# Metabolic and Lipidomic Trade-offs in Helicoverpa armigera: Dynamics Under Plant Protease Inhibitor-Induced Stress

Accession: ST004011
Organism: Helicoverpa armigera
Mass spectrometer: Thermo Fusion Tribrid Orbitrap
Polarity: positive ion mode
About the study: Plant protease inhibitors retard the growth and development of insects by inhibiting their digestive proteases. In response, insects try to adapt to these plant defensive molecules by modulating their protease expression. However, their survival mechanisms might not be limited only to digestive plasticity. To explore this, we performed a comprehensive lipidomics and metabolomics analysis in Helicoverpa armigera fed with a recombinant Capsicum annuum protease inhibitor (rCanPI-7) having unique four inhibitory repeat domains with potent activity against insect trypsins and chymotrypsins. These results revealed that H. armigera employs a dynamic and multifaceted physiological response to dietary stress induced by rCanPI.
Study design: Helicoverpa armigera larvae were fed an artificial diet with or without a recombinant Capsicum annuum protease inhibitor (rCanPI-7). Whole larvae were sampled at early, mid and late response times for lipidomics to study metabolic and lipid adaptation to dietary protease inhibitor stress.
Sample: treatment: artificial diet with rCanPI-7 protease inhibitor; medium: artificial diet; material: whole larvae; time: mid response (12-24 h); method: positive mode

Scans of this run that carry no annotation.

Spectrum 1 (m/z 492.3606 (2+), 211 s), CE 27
80.0540 13
87.0435 6
89.0593 82
102.0670 25
124.0798 15
131.0692 6
133.0851 100
146.0928 8
155.0981 18
164.1031 5
173.5009 8
177.1110 52
199.1238 21
207.1001 10
208.1035 10
209.1055 5
221.1368 19
265.1625 6
363.1692 5
384.2324 6
475.4027 5
547.3295 5

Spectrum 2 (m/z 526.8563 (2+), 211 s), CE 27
87.0437 4
89.0593 19
99.0434 3
111.0434 3
133.0852 20
155.0694 4
173.4978 2
177.1109 6
184.0721 5
185.0755 4
186.0766 5
187.0799 2
255.2301 100
256.2335 23
327.1991 8
341.3020 3

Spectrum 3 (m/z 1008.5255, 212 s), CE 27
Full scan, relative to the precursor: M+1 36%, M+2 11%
86.0960 3
104.1064 7
184.0721 100
185.0757 17
186.0765 5
504.3421 2
505.3447 3
522.3521 6
523.2422 62
523.3553 10
524.2450 58
524.3576 6

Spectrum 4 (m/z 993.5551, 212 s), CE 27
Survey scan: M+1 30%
507.2685 59
508.2719 100
509.2747 59

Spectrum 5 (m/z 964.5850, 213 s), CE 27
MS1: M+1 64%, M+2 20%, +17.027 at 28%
339.2870 100

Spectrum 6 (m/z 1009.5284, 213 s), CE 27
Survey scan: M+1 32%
86.0959 3
104.1065 14
105.1097 4
184.0721 100
185.0756 25
186.0766 13
505.3450 4
506.3483 3
522.3500 6
523.2423 49
523.3550 12
524.2452 82
524.3580 12
525.2437 96
525.3581 4

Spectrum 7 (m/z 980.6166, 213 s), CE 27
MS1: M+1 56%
86.0960 3
104.1064 33
184.0721 100
478.3262 15
496.3364 50

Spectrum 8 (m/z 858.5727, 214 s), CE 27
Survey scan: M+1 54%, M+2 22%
87.0436 2
89.0593 7
99.0435 2
133.0851 6
155.0693 2
255.2301 100

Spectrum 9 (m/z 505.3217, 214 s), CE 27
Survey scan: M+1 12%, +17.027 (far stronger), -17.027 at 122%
85.0644 5
91.0538 4
109.0643 3
111.0799 8
112.0832 5
127.0746 4
133.1005 100
134.1037 91
135.1070 28
149.0952 24
150.0985 22
151.1018 7
153.0901 9
154.0934 8
171.1005 16
172.1039 17
173.1053 10
174.1082 3
189.1108 10
190.1143 11
191.1157 8
192.1186 3

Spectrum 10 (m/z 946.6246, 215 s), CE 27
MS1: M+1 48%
87.0435 3
89.0593 9
99.0435 3
111.0433 2
133.0852 7
155.0692 3
255.2301 100

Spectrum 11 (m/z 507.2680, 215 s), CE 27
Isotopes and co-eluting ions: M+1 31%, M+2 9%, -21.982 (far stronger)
359.1812 1
507.2685 100

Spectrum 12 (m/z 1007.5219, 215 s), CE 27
86.0961 3
104.1065 26
105.1098 2
184.0722 100
185.0756 10
504.3419 7
505.3453 6
522.3524 24
523.2426 39
523.3557 22

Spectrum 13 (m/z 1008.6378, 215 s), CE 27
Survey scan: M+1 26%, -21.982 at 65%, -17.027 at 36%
86.0960 4
104.1064 29
105.1098 5
124.9991 2
184.0721 100
185.0756 18
186.0765 5
504.3417 5
505.3449 6
506.3480 4
522.3521 15
523.2422 61
523.3553 23
524.2454 59
524.3579 13

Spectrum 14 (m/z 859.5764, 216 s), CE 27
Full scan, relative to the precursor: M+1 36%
87.0437 3
89.0592 8
99.0436 5
111.0433 2
133.0852 8
155.0692 2
177.1108 2
255.2301 100
256.2335 60

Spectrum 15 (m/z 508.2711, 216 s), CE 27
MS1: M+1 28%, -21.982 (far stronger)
360.1822 1
508.2717 100

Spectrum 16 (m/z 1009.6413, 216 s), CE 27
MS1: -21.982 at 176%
86.0958 3
104.1065 37
105.1098 9
124.9991 2
184.0721 100
185.0757 26
186.0764 14
339.2875 3
504.3431 4
505.3456 7
506.3482 6
507.3502 2
522.3521 12
523.2422 51
523.3555 24
524.2454 83
524.3583 20
525.2439 97
525.3597 10

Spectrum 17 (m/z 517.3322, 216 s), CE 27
85.0277 2
85.0642 5
91.0536 4
109.0641 3
111.0798 8
112.0832 3
127.0744 5
133.1004 100
134.1037 44
149.0952 23
150.0984 11
153.0899 10
154.0933 3
171.1004 26
172.1037 11
189.1110 21
190.1144 7
338.2022 2

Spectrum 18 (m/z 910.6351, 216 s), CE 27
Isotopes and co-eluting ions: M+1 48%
85.0280 12
367.2819 4
426.3549 100

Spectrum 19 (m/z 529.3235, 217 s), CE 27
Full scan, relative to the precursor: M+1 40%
85.0642 3
91.0536 3
111.0798 4
127.0744 3
133.1004 100
134.1037 23
147.0794 3
149.0952 17
150.0985 6
153.0900 8
171.1004 18
172.1038 4
189.1109 17

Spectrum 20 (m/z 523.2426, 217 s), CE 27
86.0961 3
104.1065 33
105.1098 8
184.0723 100
185.0756 23
505.3454 11
523.2429 4

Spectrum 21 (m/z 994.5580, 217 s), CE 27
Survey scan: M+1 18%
184.0721 34
255.2301 5
507.2683 45
508.2719 100
509.2746 100
510.2776 44
510.3514 3

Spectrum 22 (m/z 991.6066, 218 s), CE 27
507.2688 100

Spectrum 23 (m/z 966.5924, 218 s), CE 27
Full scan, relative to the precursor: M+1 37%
89.0592 3
133.0852 4
155.0094 4
216.0613 2
265.2506 4
266.2540 2
308.2928 3
309.2953 3
339.2870 100
340.2904 95
341.2933 36
419.2527 3
462.2945 2
463.2976 4
464.3013 2

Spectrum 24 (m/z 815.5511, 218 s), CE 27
87.0434 2
89.0592 8
99.0436 4
133.0851 8
155.0693 3
255.2301 100
256.2335 62
330.3343 3
331.3383 2

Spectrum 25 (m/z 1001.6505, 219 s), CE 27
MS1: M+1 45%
86.0961 3
104.1064 41
184.0721 100
504.3415 19
522.3520 75

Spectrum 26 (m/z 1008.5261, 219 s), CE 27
86.0961 4
104.1065 42
105.1098 7
184.0722 100
185.0757 17
186.0764 6
504.3418 6
505.3454 9
506.3475 5
522.3522 22
523.2424 40
523.3557 30
524.2454 38
524.3583 17

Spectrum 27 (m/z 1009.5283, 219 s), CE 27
86.0960 4
104.1065 44
105.1098 11
184.0721 100
185.0757 23
186.0766 13
339.2870 2
340.2899 3
504.3419 5
505.3452 6
506.3478 7
507.3501 4
522.3520 14
523.2422 32
523.3553 31
524.2453 56
524.3583 26
525.2436 65
525.3602 12

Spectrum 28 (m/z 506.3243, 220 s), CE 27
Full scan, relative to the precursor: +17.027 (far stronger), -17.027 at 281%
85.0643 4
111.0798 7
112.0833 5
133.1004 96
134.1037 100
135.1071 42
136.1103 8
149.0952 19
150.0985 23
151.1019 11
153.0901 7
154.0936 7
171.1005 11
172.1039 15
173.1054 12
174.1082 7
189.1110 5
190.1145 7
191.1157 9
192.1187 6
255.2302 10
365.3029 7

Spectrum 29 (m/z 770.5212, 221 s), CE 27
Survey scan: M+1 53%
87.0436 2
89.0593 4
99.0435 3
133.0852 5
155.0692 2
255.2301 100
286.3084 3

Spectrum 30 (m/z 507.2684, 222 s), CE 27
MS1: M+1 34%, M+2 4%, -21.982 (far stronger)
359.1808 1
507.2687 100

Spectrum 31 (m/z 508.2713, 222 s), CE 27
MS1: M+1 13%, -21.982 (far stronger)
508.1827 1
508.2016 1
508.2721 100
508.3608 1

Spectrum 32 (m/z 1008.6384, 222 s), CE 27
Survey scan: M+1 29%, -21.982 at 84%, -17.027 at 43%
86.0961 3
104.1065 40
105.1099 7
184.0723 100
185.0758 18
186.0767 5
339.2878 2
504.3421 6
505.3456 9
506.3483 4
522.3526 18
523.2427 74
523.3560 30
524.2457 71
524.3584 15

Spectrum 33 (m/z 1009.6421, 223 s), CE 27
104.1065 29
105.1099 7
184.0723 74
185.0759 15
186.0766 10
339.2863 2
504.3427 3
505.3448 5
506.3486 5
522.3531 9
523.2427 53
523.3553 20
524.2457 79
524.3585 19
525.2443 100
525.3614 9

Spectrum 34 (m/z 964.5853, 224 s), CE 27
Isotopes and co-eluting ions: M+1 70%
265.2509 3
308.2928 4
339.2870 100
419.2531 2
462.2951 5
480.3057 3

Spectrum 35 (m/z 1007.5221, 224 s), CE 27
86.0961 3
104.1065 38
105.1099 3
184.0723 100
185.0757 9
504.3420 10
505.3454 9
522.3524 30
523.2426 65
523.3558 27

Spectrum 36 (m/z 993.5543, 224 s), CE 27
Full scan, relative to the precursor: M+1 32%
507.2687 62
508.2720 100
509.2749 60

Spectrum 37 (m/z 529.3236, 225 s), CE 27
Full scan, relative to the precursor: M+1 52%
85.0644 3
91.0537 3
111.0800 5
125.0952 2
127.0747 4
133.1005 100
134.1038 21
147.0794 4
149.0952 19
150.0986 4
153.0900 7
171.1006 21
172.1039 4
189.1110 17
190.1147 2

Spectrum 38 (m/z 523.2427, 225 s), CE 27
86.0961 3
104.1066 35
105.1099 8
184.0723 100
185.0757 23
505.3456 11
523.2428 8

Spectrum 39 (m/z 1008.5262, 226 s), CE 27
86.0961 3
104.1065 38
105.1099 6
184.0722 100
185.0757 18
186.0765 4
339.2867 2
504.3418 5
505.3450 9
506.3481 5
522.3522 19
523.2425 78
523.3557 27
524.2455 78
524.3582 16

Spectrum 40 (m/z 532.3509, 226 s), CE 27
85.0644 4
91.0539 3
109.0643 2
111.0800 5
112.0833 2
127.0747 4
133.1005 100
134.1038 62
135.1071 13
147.0798 3
149.0953 20
150.0986 14
151.1016 2
153.0902 7
154.0936 6
171.1006 21
172.1039 15
173.1055 4
189.1110 17
190.1143 13
191.1162 5
487.2925 3

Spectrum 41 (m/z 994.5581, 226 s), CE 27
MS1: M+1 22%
184.0722 36
507.2685 44
508.2719 100
509.2748 95
510.2777 46
510.3515 4

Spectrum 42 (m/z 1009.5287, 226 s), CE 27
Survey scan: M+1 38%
86.0959 2
104.1065 28
105.1096 5
124.9992 2
184.0722 68
185.0757 19
186.0764 7
339.2876 3
464.2193 2
504.3416 2
505.3451 5
506.3481 5
507.3503 3
522.3516 9
523.2422 56
523.3550 16
524.2453 85
524.3582 18
525.2437 100
525.3586 7

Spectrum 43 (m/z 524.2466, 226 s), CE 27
86.0961 4
104.1065 41
105.1098 12
184.0722 100
185.0757 39
186.0765 27
339.2871 10
506.3478 13
524.2452 24

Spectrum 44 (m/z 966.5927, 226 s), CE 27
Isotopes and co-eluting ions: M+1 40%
81.9857 2
95.0849 2
133.0852 2
139.9039 2
155.0092 3
216.0616 2
255.1399 2
265.2515 4
266.2539 4
308.2924 5
309.2961 4
339.2872 90
340.2907 100
340.7907 2
341.2932 40
399.2568 2
407.0935 3
407.1271 3
463.2991 3
535.1490 2
738.6407 2
765.0228 2

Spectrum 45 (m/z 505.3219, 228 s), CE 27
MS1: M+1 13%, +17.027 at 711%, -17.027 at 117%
85.0644 5
109.0643 3
111.0799 8
112.0833 5
127.0747 4
133.1005 100
134.1038 91
135.1071 28
136.1104 4
149.0952 24
150.0985 23
151.1018 7
153.0901 9
154.0934 7
155.0955 3
171.1005 17
172.1039 17
173.1054 9
174.1082 3
189.1109 10
190.1143 10
191.1156 9

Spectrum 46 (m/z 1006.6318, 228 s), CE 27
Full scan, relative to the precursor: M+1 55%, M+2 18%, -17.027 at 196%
86.0960 4
104.1065 33
184.0721 100
504.3416 14
522.3520 48

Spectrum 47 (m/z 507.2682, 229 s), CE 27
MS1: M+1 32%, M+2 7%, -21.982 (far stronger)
359.1811 1
507.2685 100

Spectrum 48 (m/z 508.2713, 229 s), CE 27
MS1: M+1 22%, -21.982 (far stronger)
336.3238 1
508.2719 100

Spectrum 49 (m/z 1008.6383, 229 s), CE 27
104.1064 16
105.1097 3
184.0721 46
185.0757 8
186.0765 2
504.3414 3
505.3445 4
506.3470 2
522.3518 9
523.2422 100
523.3552 12
524.2451 99
524.3581 7

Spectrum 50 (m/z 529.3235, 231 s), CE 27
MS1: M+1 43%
91.0537 3
111.0799 4
127.0747 2
133.1004 100
134.1038 12
147.0795 4
149.0952 17
150.0986 3
153.0901 8
171.1005 19
172.1041 2
189.1109 17
337.2001 2

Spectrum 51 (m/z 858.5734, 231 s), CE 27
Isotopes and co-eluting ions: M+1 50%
87.0436 3
89.0592 5
111.0434 2
133.0852 6
255.2301 100

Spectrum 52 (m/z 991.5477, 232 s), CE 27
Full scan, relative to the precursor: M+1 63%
507.2686 100

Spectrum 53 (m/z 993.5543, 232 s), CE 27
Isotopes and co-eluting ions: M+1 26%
507.2686 61
508.2720 100
509.2748 59

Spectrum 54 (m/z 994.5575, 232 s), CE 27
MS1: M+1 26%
104.1065 2
184.0721 57
492.3411 2
507.2684 42
508.2719 100
509.2748 94
510.2775 42
510.3466 8

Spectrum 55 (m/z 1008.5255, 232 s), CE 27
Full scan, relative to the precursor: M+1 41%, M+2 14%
104.1065 13
105.1097 2
184.0722 44
185.0757 8
463.2173 2
504.3423 2
505.3453 3
522.3521 6
523.2423 100
523.3554 10
524.2451 99
524.3568 6

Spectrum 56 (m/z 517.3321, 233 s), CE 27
85.0644 5
91.0535 2
109.0640 2
111.0799 7
112.0830 2
127.0746 4
133.1004 100
134.1038 47
147.0794 3
149.0952 24
150.0986 11
153.0900 10
154.0934 5
171.1005 28
172.1038 12
189.1110 24
190.1143 10
338.2027 3
486.2936 2

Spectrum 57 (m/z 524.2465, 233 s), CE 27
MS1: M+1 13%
86.0960 4
104.1065 33
105.1098 11
184.0721 100
185.0757 41
186.0764 25
339.2869 15
463.2164 4
506.3476 11
524.2446 54

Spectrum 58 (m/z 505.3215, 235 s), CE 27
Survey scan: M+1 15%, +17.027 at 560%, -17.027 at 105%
85.0644 5
91.0538 3
111.0799 8
112.0833 4
127.0747 4
133.1005 100
134.1038 90
135.1071 27
136.1104 4
149.0952 22
150.0985 21
151.1018 6
153.0901 8
154.0934 7
171.1006 17
172.1039 17
173.1055 10
174.1081 4
189.1109 9
190.1144 11
191.1157 9
192.1186 4

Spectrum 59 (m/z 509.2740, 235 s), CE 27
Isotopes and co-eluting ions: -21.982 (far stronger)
337.3273 1
509.2747 100

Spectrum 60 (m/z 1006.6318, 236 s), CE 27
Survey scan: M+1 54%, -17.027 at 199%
86.0960 3
104.1065 26
184.0722 100
504.3417 11
522.3521 36

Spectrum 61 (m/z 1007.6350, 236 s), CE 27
104.1065 5
184.0722 17
522.3525 4
523.2425 100
523.3561 3

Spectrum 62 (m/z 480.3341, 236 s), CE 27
95.0851 2
135.1161 2
155.0095 2
258.1261 2
265.2509 3
280.1916 7
281.1994 4
308.2928 4
331.2147 4
339.2872 91
450.2877 2
451.2954 35
480.3343 100

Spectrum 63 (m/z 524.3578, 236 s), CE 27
86.0960 4
104.1065 29
105.1097 9
184.0722 100
185.0757 40
186.0765 28
339.2872 15
463.2162 6
506.3477 9
524.3580 12
